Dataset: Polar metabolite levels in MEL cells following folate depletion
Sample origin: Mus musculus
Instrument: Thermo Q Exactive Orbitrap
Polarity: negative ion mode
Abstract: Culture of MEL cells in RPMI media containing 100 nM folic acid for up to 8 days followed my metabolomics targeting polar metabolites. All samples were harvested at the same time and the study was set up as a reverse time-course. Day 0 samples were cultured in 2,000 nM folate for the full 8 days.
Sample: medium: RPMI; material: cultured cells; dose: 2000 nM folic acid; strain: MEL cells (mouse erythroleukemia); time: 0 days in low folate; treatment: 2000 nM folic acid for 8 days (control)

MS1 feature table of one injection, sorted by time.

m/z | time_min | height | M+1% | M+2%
113.061 | 5.50 | 4.3e4 | - | -
95.006 | 5.50 | 3.5e4 | - | -
185.112 | 5.50 | 3.1e4 | - | -
99.009 | 5.53 | 5.5e5 | - | -
116.960 | 5.53 | 3.5e5 | - | -
89.053 | 5.53 | 1.3e5 | - | -
126.020 | 5.53 | 8.6e4 | - | -
184.968 | 5.53 | 7.5e4 | - | -
73.030 | 5.53 | 6.6e4 | - | -
314.031 | 5.53 | 6.3e4 | - | -
127.999 | 5.53 | 6.0e4 | - | -
372.027 | 5.53 | 4.0e4 | - | -
467.195 | 5.53 | 3.7e4 | - | -
158.083 | 5.55 | 1.1e5 | - | -
245.048 | 5.55 | 1.0e5 | - | -
136.108 | 5.55 | 6.7e4 | - | -
80.012 | 5.55 | 5.6e4 | - | -
86.025 | 5.55 | 5.5e4 | - | -
264.045 | 5.55 | 5.1e4 | - | -
309.281 | 5.55 | 5.0e4 | - | -
255.125 | 5.55 | 4.4e4 | - | -
91.745 | 5.55 | 3.1e4 | - | -
334.079 | 5.55 | 3.1e4 | - | -
136.102 | 5.58 | 3.9e5 | - | -
372.972 | 5.58 | 2.9e5 | - | -
114.020 | 5.58 | 2.5e5 | - | -
131.085 | 5.58 | 1.1e5 | - | -
237.078 | 5.58 | 7.3e4 | - | -
270.253 | 5.58 | 4.9e4 | - | -
292.193 | 5.58 | 4.4e4 | - | -
208.078 | 5.58 | 4.3e4 | - | -
86.033 | 5.58 | 4.2e4 | - | -
78.967 | 5.58 | 3.7e4 | - | -
293.998 | 5.60 | 2.7e5 | - | -
143.108 | 5.60 | 2.4e5 | - | -
261.007 | 5.60 | 9.2e4 | - | -
295.996 | 5.60 | 8.2e4 | - | -
212.835 | 5.60 | 5.3e4 | - | -
146.966 | 5.60 | 4.2e4 | - | -
385.094 | 5.60 | 3.7e4 | - | -
